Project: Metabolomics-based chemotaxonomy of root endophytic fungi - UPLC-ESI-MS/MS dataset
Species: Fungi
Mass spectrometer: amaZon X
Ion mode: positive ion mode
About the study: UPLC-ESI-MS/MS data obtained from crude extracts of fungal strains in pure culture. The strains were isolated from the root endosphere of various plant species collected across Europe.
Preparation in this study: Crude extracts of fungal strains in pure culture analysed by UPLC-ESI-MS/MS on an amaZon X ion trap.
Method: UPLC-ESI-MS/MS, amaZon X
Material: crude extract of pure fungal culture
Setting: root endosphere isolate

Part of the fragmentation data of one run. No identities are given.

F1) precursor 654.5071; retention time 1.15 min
m/z 196.0761  48; 210.1798  100; 211.1213  18; 214.1061  42; 228.1570  19; 527.2137  26; 529.8354  25; 541.1598  54; 564.5289  16; 607.6984  24; 626.2690  23; 627.2959  24; 634.8904  26; 637.3262  17

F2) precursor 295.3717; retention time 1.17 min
m/z 123.1404  50; 192.0844  23; 217.2249  34; 218.0530  25; 222.9940  37; 223.1490  25; 226.9908  28; 239.1638  50; 249.0513  47; 253.2838  66; 266.9905  30; 277.1373  100; 278.9515  26; 279.1550  38

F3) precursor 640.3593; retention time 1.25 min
m/z 196.0985  100; 214.1218  55; 427.3405  19; 512.4605  12; 527.2734  54; 528.1947  16; 568.5518  18; 595.3496  12; 597.7361  11; 602.9761  13; 612.2388  31; 616.4595  13; 621.9975  16; 633.3305  12

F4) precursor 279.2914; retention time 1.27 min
m/z 121.0720  26; 149.0217  34; 179.1103  24; 180.0047  30; 205.9261  30; 217.1692  38; 218.9650  100; 220.0530  39; 220.9333  32; 243.0827  27; 243.2990  31; 248.0845  34; 261.0298  37; 262.0947  64

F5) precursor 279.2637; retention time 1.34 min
m/z 134.1781  56; 147.0531  55; 180.0748  47; 204.9911  75; 218.9659  91; 236.0858  76; 236.9280  48; 243.1646  93; 245.2772  56; 248.1781  63; 252.0255  51; 260.1235  75; 261.0880  100; 263.2148  63

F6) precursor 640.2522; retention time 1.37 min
m/z 196.1451  100; 197.0913  18; 214.1344  63; 310.1831  23; 427.1990  30; 522.9380  16; 523.7720  21; 527.1813  41; 548.7118  20; 579.6353  18; 593.7765  15; 595.8539  17; 613.3968  14; 624.3021  14

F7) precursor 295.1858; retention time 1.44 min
m/z 143.1466  24; 211.0366  25; 235.0876  34; 239.1515  33; 252.1352  40; 253.1946  39; 259.1990  27; 261.1170  27; 270.7195  23; 276.0936  24; 276.7997  41; 277.1565  100; 278.2355  21; 279.9934  22

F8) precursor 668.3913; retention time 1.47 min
m/z 210.0853  100; 211.1180  42; 228.0998  36; 338.1337  40; 432.3778  41; 500.4907  42; 541.1143  37; 622.6470  36; 640.3010  37; 642.0404  36; 648.4730  46; 649.5924  36; 649.7462  34; 653.3354  33

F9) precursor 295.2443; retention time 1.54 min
m/z 127.9907  21; 171.1469  32; 193.1348  40; 233.2719  34; 235.1440  19; 239.1673  100; 241.1830  28; 252.2499  43; 253.1510  95; 272.7091  41; 276.1475  51; 276.9284  27; 277.2030  25; 278.0995  21

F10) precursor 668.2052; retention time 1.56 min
m/z 196.1246  25; 210.1483  100; 211.1329  23; 554.8247  20; 575.9286  22; 587.2411  22; 592.7831  23; 607.5685  21; 608.0845  28; 609.9946  25; 629.9056  20; 647.9977  22; 651.0887  27; 651.9427  26

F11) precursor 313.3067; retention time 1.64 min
m/z 109.1440  41; 165.1781  71; 169.1156  47; 183.0846  42; 239.1788  34; 243.8715  35; 253.8907  48; 259.0530  84; 266.8029  38; 267.8969  76; 283.9979  38; 291.7227  59; 294.0358  100; 295.1570  89

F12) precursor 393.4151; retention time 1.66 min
m/z 267.1484  28; 268.1152  92; 269.1688  54; 274.0376  23; 295.2338  33; 335.1613  45; 352.1731  40; 353.0800  34; 361.2107  29; 370.7516  33; 371.1179  34; 373.9515  28; 375.2349  39; 376.2813  100

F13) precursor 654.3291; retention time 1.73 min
m/z 196.0858  52; 210.0826  100; 228.2256  55; 427.2273  48; 524.9864  51; 541.2187  50; 542.2346  51; 589.6393  49; 606.6990  71; 608.0533  56; 626.2657  57; 628.3661  56; 629.0645  59; 644.3047  61

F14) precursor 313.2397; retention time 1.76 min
m/z 124.1468  58; 135.1042  100; 137.1412  82; 200.0533  54; 239.2096  72; 252.8970  49; 257.1084  52; 268.0206  67; 269.8253  71; 288.9908  45; 293.3017  58; 295.9652  60; 304.8030  63; 307.9594  61

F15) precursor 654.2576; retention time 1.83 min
m/z 196.1170  63; 210.1451  100; 214.1299  62; 228.1078  78; 527.2564  43; 541.3011  69; 595.1781  48; 606.8009  56; 608.0698  48; 615.4910  42; 633.9987  42; 640.0536  42; 643.3855  38; 646.8156  61

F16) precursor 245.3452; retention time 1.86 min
m/z 120.0363  45; 123.8667  10; 138.0453  16; 149.1458  9; 156.9277  7; 172.0224  9; 185.0505  28; 199.0638  12; 203.8599  11; 217.0697  100; 218.8346  26; 219.2147  11; 223.1467  11; 229.1781  18

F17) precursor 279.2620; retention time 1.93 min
m/z 122.0845  36; 137.1726  77; 191.0901  37; 201.0394  41; 204.9672  52; 218.9797  100; 219.2558  52; 220.0207  69; 232.8966  49; 234.9409  72; 235.1618  46; 237.7407  39; 260.0808  52; 262.0164  43

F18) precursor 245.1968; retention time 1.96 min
m/z 120.0995  100; 161.0245  64; 172.9907  19; 181.0217  19; 184.0216  18; 186.8284  35; 203.9909  57; 208.8967  16; 217.0607  50; 218.0740  35; 226.0305  39; 227.0598  26; 228.1230  22; 241.9984  17

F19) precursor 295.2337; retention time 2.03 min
m/z 111.1155  44; 154.9909  33; 175.1465  34; 199.9279  46; 211.0869  100; 212.1146  50; 239.0846  68; 239.9584  35; 247.8342  43; 253.9603  41; 271.7017  39; 272.7741  48; 276.0865  53; 277.1954  55

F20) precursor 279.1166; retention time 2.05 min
m/z 149.0116  66; 155.0843  29; 176.9593  34; 194.1477  24; 195.7752  24; 203.1622  36; 218.9748  100; 241.1122  25; 243.0607  35; 243.2120  25; 251.0304  29; 259.7650  52; 261.2117  52; 263.1078  66

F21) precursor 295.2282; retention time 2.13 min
m/z 123.0580  19; 211.1296  25; 212.0217  25; 215.0530  16; 224.9285  22; 248.1020  18; 249.2200  19; 266.0391  21; 270.7748  17; 276.0488  60; 277.1882  100; 278.0628  30; 279.2563  27; 279.9866  21

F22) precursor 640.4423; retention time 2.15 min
m/z 196.0871  100; 214.0795  34; 310.1307  45; 372.8348  25; 384.0303  24; 427.2805  46; 527.0582  29; 545.5271  27; 592.9224  29; 593.9383  32; 606.3040  24; 613.1949  27; 617.2408  31; 622.7692  39

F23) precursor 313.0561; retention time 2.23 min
m/z 125.0843  36; 179.0220  32; 185.8668  72; 189.0767  35; 211.0723  35; 239.1047  40; 242.1468  31; 253.0544  83; 269.9907  51; 277.2406  34; 294.1090  100; 295.0630  40; 296.0538  90; 299.9904  32

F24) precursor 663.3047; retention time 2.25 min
m/z 494.0532  6; 495.3228  7; 549.2800  19; 551.2310  52; 551.3821  11; 552.2338  20; 607.2822  100; 608.2734  34; 616.5908  6; 618.0385  7; 634.3970  7; 640.3414  7; 644.0883  9; 650.6472  8

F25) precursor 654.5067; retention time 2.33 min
m/z 209.9558  55; 210.1572  85; 228.1274  100; 441.1472  45; 569.3031  63; 581.0039  85; 608.0258  51; 608.9695  62; 611.7869  59; 618.3386  47; 624.5072  44; 625.6620  42; 640.2104  54; 645.3997  53

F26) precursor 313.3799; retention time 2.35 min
m/z 121.0217  69; 125.0756  45; 165.0531  38; 179.0524  38; 215.0841  49; 220.9160  91; 231.1471  41; 238.1057  89; 253.9280  66; 257.2920  57; 279.3029  43; 284.0214  100; 290.9046  57; 294.8053  76

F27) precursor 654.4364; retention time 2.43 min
m/z 196.1423  75; 200.0386  45; 210.1163  100; 214.1716  45; 427.2257  32; 500.4020  22; 527.2192  39; 551.9265  26; 606.8547  68; 610.0303  23; 618.3969  24; 619.1506  32; 636.5856  24; 637.5895  34

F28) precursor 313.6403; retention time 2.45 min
m/z 109.0808  71; 131.1155  31; 189.1469  32; 218.1383  40; 233.9028  55; 255.1203  73; 257.2347  65; 269.0533  31; 276.8340  45; 285.9802  58; 294.0204  100; 295.1729  95; 296.0358  42; 296.3036  91

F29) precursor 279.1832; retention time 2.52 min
m/z 136.0219  97; 147.9906  65; 149.0277  93; 151.1538  48; 159.0219  49; 180.0240  45; 201.0202  66; 204.8369  78; 215.0903  70; 219.0883  90; 234.0639  81; 234.9867  100; 238.9027  50; 262.9977  38

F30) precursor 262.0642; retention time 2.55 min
m/z 157.9710  79; 159.8965  19; 175.9693  30; 189.8633  21; 190.0330  17; 190.8969  19; 203.8826  39; 216.9328  34; 217.9430  90; 227.1468  18; 234.0121  100; 234.9631  58; 242.9603  28; 245.0893  17

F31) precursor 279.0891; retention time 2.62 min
m/z 149.0203  27; 169.9594  38; 179.0710  45; 183.9941  42; 204.8968  27; 219.0451  100; 220.1904  24; 230.0846  43; 239.3044  22; 243.0844  26; 244.2091  32; 259.0402  53; 259.9321  44; 261.1157  31

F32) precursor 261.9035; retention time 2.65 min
m/z 157.9086  67; 176.0337  45; 189.9005  25; 200.0219  19; 201.9694  13; 203.8773  64; 217.9350  84; 218.9280  22; 221.8647  28; 233.0780  23; 233.9471  100; 234.9463  48; 250.8656  14; 258.2534  19

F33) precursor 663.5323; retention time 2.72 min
m/z 337.7098  9; 378.2102  10; 495.2966  17; 551.2386  76; 552.2461  33; 601.7190  14; 602.6069  10; 607.3083  100; 607.7676  13; 608.0531  12; 608.3014  48; 608.5358  10; 625.7263  10; 645.2077  9

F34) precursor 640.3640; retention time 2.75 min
m/z 196.1008  100; 214.1277  22; 307.0226  30; 527.2134  32; 529.2159  25; 553.8660  36; 595.4907  23; 611.5621  29; 612.2270  34; 616.2435  25; 622.5841  25; 622.9546  29; 624.1760  34; 640.3650  42

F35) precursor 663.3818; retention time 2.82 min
m/z 335.1243  10; 495.1876  14; 496.2200  11; 516.6915  9; 549.1620  12; 551.2117  48; 552.2115  32; 593.6490  8; 607.3125  100; 608.2150  28; 608.3875  10; 616.0071  12; 617.1336  18; 644.0817  8

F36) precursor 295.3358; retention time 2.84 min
m/z 107.0523  41; 139.1139  45; 184.0217  28; 188.0218  33; 208.0548  32; 229.0530  34; 239.1158  56; 248.0600  42; 248.9439  46; 252.0247  38; 253.0843  34; 271.0553  46; 277.1008  100; 279.0598  26

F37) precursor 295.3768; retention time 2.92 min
m/z 152.8966  16; 177.0844  19; 223.1645  29; 235.0494  20; 235.9906  21; 237.0447  42; 239.1505  76; 254.0842  16; 267.2351  22; 271.7726  19; 276.2240  55; 276.9302  32; 277.1890  100; 293.7712  31

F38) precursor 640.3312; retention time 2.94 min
m/z 196.1277  100; 214.0757  31; 592.0334  39; 594.8015  27; 595.9891  59; 597.9186  42; 603.5231  29; 610.4622  30; 612.1470  40; 620.6038  36; 620.9532  29; 621.4116  35; 622.6490  28; 622.9814  58

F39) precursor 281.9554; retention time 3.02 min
m/z 135.0735  36; 149.0912  16; 152.1469  8; 155.0817  14; 180.0185  22; 191.1237  9; 218.9502  23; 219.8604  12; 221.2107  17; 247.2223  66; 259.7986  8; 263.1092  12; 263.9951  8; 265.2445  100

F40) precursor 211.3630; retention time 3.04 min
m/z 123.0532  34; 148.9907  29; 155.1286  46; 183.1524  77; 191.7954  79; 192.1804  39; 193.1408  9; 194.0675  100; 195.0846  90

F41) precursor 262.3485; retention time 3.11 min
m/z 157.9524  77; 158.9635  11; 175.9283  23; 189.9109  38; 190.8978  14; 193.9046  11; 203.9328  69; 204.9011  11; 216.0841  14; 217.9016  76; 218.8907  16; 233.9656  100; 234.9978  80; 254.2850  10

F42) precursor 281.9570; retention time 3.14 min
m/z 135.0714  16; 137.0809  23; 139.1025  22; 163.1908  15; 204.9935  14; 216.9216  20; 218.9917  49; 225.0982  18; 247.1829  100; 248.2295  26; 252.8965  15; 263.1027  60; 265.3082  89; 267.2091  15

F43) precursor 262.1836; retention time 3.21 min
m/z 146.9591  9; 157.9660  93; 171.9172  9; 175.9756  57; 187.9862  16; 189.9141  52; 203.9280  50; 204.9196  15; 217.8989  71; 221.9225  22; 233.9871  100; 234.9407  65; 236.0254  26; 247.0005  9

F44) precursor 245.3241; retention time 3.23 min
m/z 120.1001  71; 121.0681  16; 133.0528  20; 137.9592  25; 157.0845  21; 173.0552  20; 201.1470  15; 203.8909  18; 207.9290  28; 213.0218  24; 214.9970  34; 217.0594  100; 219.0844  41; 227.1977  16

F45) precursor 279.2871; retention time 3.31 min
m/z 133.0530  22; 149.1057  44; 157.9618  22; 186.9596  24; 216.8843  29; 219.0421  90; 227.7784  24; 228.8344  21; 233.7752  24; 235.0633  48; 252.9049  26; 260.0675  22; 261.0733  100; 263.2172  24

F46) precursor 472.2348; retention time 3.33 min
m/z 189.9260  25; 234.0250  66; 261.9941  45; 281.9349  39; 309.1082  27; 310.1064  96; 311.0449  27; 426.1187  45; 443.2840  23; 444.2101  100; 445.2209  73; 446.0819  40; 450.3716  30; 454.1434  23

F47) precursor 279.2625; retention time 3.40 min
m/z 180.0005  53; 181.9989  66; 207.1190  54; 219.0269  100; 219.9116  66; 220.1089  42; 234.0556  43; 234.8996  72; 235.8232  55; 237.7408  40; 240.8660  82; 252.8617  90; 262.2190  59; 262.8973  47

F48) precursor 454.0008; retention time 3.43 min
m/z 263.9734  100; 283.2289  18; 286.1934  26; 291.9763  44; 307.0841  18; 378.8755  67; 396.0065  27; 407.8715  26; 409.8715  20; 424.1035  21; 426.1814  96; 427.1862  44; 432.3763  17; 434.9791  23

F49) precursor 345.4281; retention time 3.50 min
m/z 169.0981  21; 244.9562  7; 313.0761  100; 314.0737  20; 326.0341  3; 327.1290  10; 328.1415  5

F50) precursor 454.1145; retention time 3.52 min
m/z 229.0366  18; 263.9920  99; 275.0660  17; 284.8262  18; 285.2065  15; 292.0299  62; 378.8679  39; 406.8120  15; 407.8879  25; 426.1223  100; 427.0924  18; 434.9776  31; 443.9747  19; 451.7228  21

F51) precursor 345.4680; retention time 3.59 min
m/z 173.1781  6; 285.1199  6; 297.9966  6; 300.8342  9; 301.9105  8; 313.1012  100; 314.0767  9; 316.9803  10; 320.9293  9; 326.0531  6; 327.0876  23; 329.0186  6; 332.3688  8; 343.7265  6

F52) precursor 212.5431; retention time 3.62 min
m/z 123.0790  7; 124.9279  16; 129.0597  15; 137.1154  20; 151.0285  9; 155.1154  34; 170.1576  46; 177.1147  5; 183.1108  100; 194.1399  17; 195.0279  23; 195.9279  13; 198.0522  4; 209.8352  34

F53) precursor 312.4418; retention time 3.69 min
m/z 145.0708  80; 148.9833  8; 175.0648  6; 176.0992  9; 177.0402  100; 178.0863  13; 188.0116  56; 189.0175  12; 251.8799  8; 267.1125  14; 283.0932  10; 284.9361  9; 293.0554  11; 294.9549  6

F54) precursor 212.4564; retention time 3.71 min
m/z 100.0451  11; 167.1161  17; 168.1155  5; 170.2075  3; 183.1418  100; 189.9595  13; 193.0350  10; 193.9543  20; 195.0777  16; 199.9279  6; 210.0518  4

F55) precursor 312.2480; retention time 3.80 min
m/z 145.0031  35; 176.9617  68; 177.1640  87; 187.9765  48; 218.9808  70; 253.0622  100; 253.9168  51; 266.0604  33; 275.1815  53; 283.8694  71; 284.0809  58; 293.9075  46; 295.2320  54; 308.0844  35

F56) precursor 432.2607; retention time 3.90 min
m/z 297.0531  6; 358.0009  6; 372.0502  6; 383.8400  6; 385.0389  8; 387.0074  6; 400.9778  6; 403.1321  28; 403.9020  6; 404.1906  6; 404.6790  6; 413.1372  6; 415.1978  100; 416.2031  17

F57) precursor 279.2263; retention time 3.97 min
m/z 121.0840  32; 131.0479  34; 147.1252  31; 149.0757  26; 190.0528  39; 202.0218  28; 220.9130  100; 222.1776  26; 232.0325  76; 234.8975  35; 235.9165  77; 238.9078  29; 259.8792  22; 261.1095  51

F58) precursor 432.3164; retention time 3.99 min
m/z 247.1154  7; 253.9533  10; 300.0347  8; 321.0358  7; 335.1179  7; 337.0167  16; 345.7429  8; 385.1266  8; 390.0313  8; 403.1150  100; 404.0701  24; 413.1314  15; 415.1489  37; 416.1170  7

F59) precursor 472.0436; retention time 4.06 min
m/z 218.8793  28; 234.0435  62; 281.9637  33; 310.0891  78; 311.0994  26; 338.0677  24; 364.7721  25; 443.1605  28; 444.1627  100; 445.0377  24; 446.2812  21; 453.0250  32; 455.1111  40; 456.0702  20

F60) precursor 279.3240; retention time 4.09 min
m/z 123.0973  16; 205.0430  68; 217.0530  30; 219.0382  93; 220.0081  15; 222.9355  32; 234.8929  100; 236.9906  18; 248.8686  50; 252.2092  18; 256.9594  18; 260.1838  25; 261.0753  23; 264.0896  17

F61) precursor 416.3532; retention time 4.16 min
m/z 205.0799  17; 217.0128  29; 293.0790  10; 317.0695  12; 337.0247  10; 357.1038  13; 371.1707  65; 372.1662  7; 382.1217  9; 384.0338  9; 385.0494  18; 387.0304  8; 399.1704  100; 400.1342  34

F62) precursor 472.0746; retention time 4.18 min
m/z 233.9588  53; 254.0886  23; 261.9125  23; 281.8931  68; 308.0663  22; 310.1426  100; 311.1156  26; 338.1569  25; 417.0994  28; 442.2314  40; 444.1411  85; 445.2358  25; 449.5335  24; 455.1257  55

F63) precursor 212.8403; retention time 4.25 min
m/z 100.1105  100; 165.0212  9; 166.0841  41; 175.0220  61; 182.1466  35; 183.1261  69; 184.0219  44; 185.9489  3; 193.1109  5; 194.1466  24

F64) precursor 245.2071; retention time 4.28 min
m/z 147.1160  14; 153.0552  36; 162.1782  15; 172.0219  15; 173.1202  12; 189.0844  14; 190.0214  22; 198.0858  18; 203.8958  18; 217.0644  100; 217.2281  13; 221.8032  13; 227.9717  14; 234.1157  14

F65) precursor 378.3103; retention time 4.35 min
m/z 172.0335  11; 207.9998  5; 218.0330  6; 234.9939  4; 235.8990  5; 278.0762  7; 322.0175  18; 334.0928  100; 335.0851  23; 350.0549  58; 351.1077  11; 361.2715  4

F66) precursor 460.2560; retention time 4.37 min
m/z 205.0803  10; 249.0579  7; 264.0794  8; 264.9359  5; 290.9127  6; 291.9528  15; 415.2064  70; 416.2826  8; 425.0941  31; 432.0236  6; 441.0423  7; 442.1994  15; 443.1554  100; 444.1426  25

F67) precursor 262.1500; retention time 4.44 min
m/z 129.9419  11; 157.9114  88; 175.9787  39; 176.9970  11; 189.9909  26; 193.9917  16; 203.9004  50; 204.9378  24; 217.9317  83; 218.8962  18; 221.9324  21; 231.9599  16; 233.9206  100; 234.9758  33

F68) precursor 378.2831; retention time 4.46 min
m/z 159.0310  18; 277.0966  20; 322.0634  100; 323.0148  32; 332.9294  19; 334.1544  18; 341.1176  18; 350.0907  39; 351.0624  39; 351.8089  33; 355.9281  18; 358.8749  17; 360.0522  62; 361.1624  27

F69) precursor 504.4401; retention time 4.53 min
m/z 205.0779  10; 265.1297  9; 341.0637  9; 371.1789  11; 459.2078  81; 460.1678  22; 461.1905  10; 468.8648  7; 469.1511  15; 477.1794  10; 480.4558  8; 486.0466  11; 487.1891  100; 488.1586  32

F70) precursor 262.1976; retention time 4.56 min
m/z 157.9153  82; 172.9044  11; 175.9696  61; 189.9173  51; 203.8932  96; 206.0605  14; 216.0182  13; 217.8839  99; 221.9189  16; 222.1615  11; 231.8291  12; 233.9852  100; 235.0136  27; 244.0038  14

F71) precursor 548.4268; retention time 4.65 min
m/z 177.0172  5; 205.0761  12; 249.1062  6; 265.0465  4; 293.0946  4; 415.2307  5; 487.2328  4; 503.2376  74; 504.2028  15; 513.1586  15; 530.7036  4; 531.1956  100; 532.1747  29; 533.1803  5

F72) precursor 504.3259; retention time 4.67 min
m/z 220.1078  22; 252.0195  23; 443.2566  28; 444.1674  47; 459.3247  28; 461.1231  28; 462.2361  26; 475.1211  30; 476.3289  30; 478.1433  44; 485.1650  51; 487.0747  100; 487.9550  26; 488.2097  31

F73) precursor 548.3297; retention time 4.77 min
m/z 262.9708  21; 308.0580  21; 473.1566  30; 496.8138  18; 503.1779  73; 513.2699  18; 524.3984  19; 528.9979  32; 529.8509  23; 530.1781  20; 530.7892  18; 531.1981  100; 531.9379  40; 532.2227  35

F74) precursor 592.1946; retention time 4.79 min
m/z 205.0489  14; 249.0554  7; 267.1228  6; 292.9532  7; 355.1564  7; 459.2360  8; 546.0032  6; 546.9401  9; 547.2371  60; 548.2203  17; 557.2362  12; 573.1200  10; 575.1599  100; 576.1670  19

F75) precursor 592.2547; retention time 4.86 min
m/z 221.0844  14; 503.0549  14; 508.2413  17; 544.6788  16; 546.1229  25; 547.2831  71; 548.1526  24; 572.9099  31; 573.7899  13; 574.1808  24; 574.9713  56; 575.2289  100; 575.9938  35; 578.8687  18

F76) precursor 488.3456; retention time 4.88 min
m/z 177.1092  12; 205.0794  19; 221.0765  8; 239.0601  4; 249.0545  5; 309.0627  5; 327.1137  5; 371.1662  11; 415.2033  100; 416.1932  21; 425.1252  5; 443.1636  49; 444.2448  10; 472.0636  7

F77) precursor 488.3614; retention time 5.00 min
m/z 177.0613  18; 204.9851  22; 249.0323  13; 327.0740  13; 371.1386  15; 415.1519  48; 415.3090  21; 416.2154  14; 443.2211  29; 444.2862  12; 459.2326  100; 460.2422  30; 469.0550  28; 471.0831  16

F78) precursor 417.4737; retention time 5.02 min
m/z 166.9037  9; 167.1053  9; 189.9413  8; 224.8595  100; 225.9059  9; 226.8580  61; 233.0806  11; 242.8453  22; 244.8421  19; 371.1470  12; 387.1135  30; 387.9404  16; 397.9232  8; 399.1000  31

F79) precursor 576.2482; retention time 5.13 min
m/z 177.1418  15; 205.0624  50; 220.9944  8; 249.0608  16; 353.1416  9; 415.2388  9; 459.2408  16; 503.2471  100; 504.2345  23; 513.1095  8; 531.2036  71; 532.1302  9; 559.0900  9; 574.3077  12

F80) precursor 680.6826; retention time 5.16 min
m/z 228.0235  68; 452.9376  45; 556.9906  46; 598.3345  43; 632.7253  58; 635.1667  49; 659.0858  69; 661.3542  46; 661.9145  100; 662.1453  62; 662.9611  85; 663.2311  90; 664.2379  85; 664.4542  46

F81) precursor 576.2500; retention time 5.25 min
m/z 205.1026  70; 235.8972  43; 414.3355  71; 415.3473  60; 501.2361  69; 503.2472  100; 515.9971  39; 531.2329  63; 547.2356  84; 548.1351  39; 556.8690  36; 557.0944  27; 557.8994  39; 558.8953  46

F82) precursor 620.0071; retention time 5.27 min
m/z 205.0328  77; 221.0953  22; 249.0405  25; 357.0752  24; 481.1237  41; 547.2474  100; 547.7780  18; 548.2297  45; 557.2231  19; 558.3527  13; 575.2030  95; 576.2781  22; 601.7389  17; 602.9742  14

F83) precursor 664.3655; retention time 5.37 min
m/z 205.0025  64; 248.9840  17; 265.1775  15; 487.1402  16; 551.2451  62; 552.2312  21; 583.0093  15; 591.2733  96; 592.2313  15; 607.3793  72; 608.2617  46; 619.2036  100; 647.1501  19; 662.2913  27

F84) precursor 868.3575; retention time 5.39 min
m/z 293.0851  7; 378.3270  25; 394.3006  10; 396.2351  7; 414.2818  34; 415.2770  8; 577.5805  8; 722.3674  100; 723.3634  77; 724.4305  28; 849.5041  8; 850.4345  25; 851.3877  18; 866.4503  32

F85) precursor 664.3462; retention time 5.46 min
m/z 495.1276  10; 496.1848  11; 551.1780  59; 552.2561  19; 591.2192  13; 603.6752  10; 607.3130  100; 608.3074  68; 624.8726  9; 644.8277  9; 646.1041  19; 647.0430  20; 653.2978  12; 662.2692  31

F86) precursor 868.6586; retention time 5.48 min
m/z 414.3524  7; 415.2638  5; 502.1473  9; 722.3361  17; 723.3694  16; 724.4425  15; 734.8037  5; 822.6750  5; 838.4453  5; 848.1904  19; 850.4655  100; 851.4371  65; 852.4247  20; 866.3976  89

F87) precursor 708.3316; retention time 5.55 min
m/z 640.0237  16; 648.0912  20; 649.7157  17; 656.8361  17; 677.0364  19; 677.9395  18; 680.2114  21; 684.0535  14; 686.0582  25; 690.1631  16; 690.8547  15; 691.1442  18; 706.3430  100; 706.5344  14

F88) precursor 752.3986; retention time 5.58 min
m/z 541.8967  41; 607.1788  36; 647.4908  46; 687.5299  52; 704.1931  37; 706.9527  54; 707.2554  47; 721.7087  45; 721.9969  53; 729.4965  65; 733.0092  73; 733.7953  47; 734.2116  100; 734.9323  92

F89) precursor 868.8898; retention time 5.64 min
m/z 398.3405  64; 399.3747  47; 400.3878  9; 706.4131  84; 707.4088  100; 708.4277  31; 722.4004  70; 723.4127  80; 724.4305  40; 850.3257  15; 850.5841  11; 851.5283  10

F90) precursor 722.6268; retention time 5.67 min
m/z 378.4340  19; 383.1166  25; 398.2292  50; 398.3804  22; 399.3283  36; 560.2709  100; 561.2853  66; 680.2718  23; 690.4624  23; 701.4929  20; 703.0986  29; 704.3629  50; 705.2950  25; 720.3065  33

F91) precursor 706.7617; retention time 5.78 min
m/z 367.2611  4; 397.3971  3; 398.3077  43; 399.3219  23; 400.2398  4; 400.3934  3; 560.3350  100; 561.3412  47; 562.3452  17; 563.3358  7; 687.1214  3; 704.4316  4
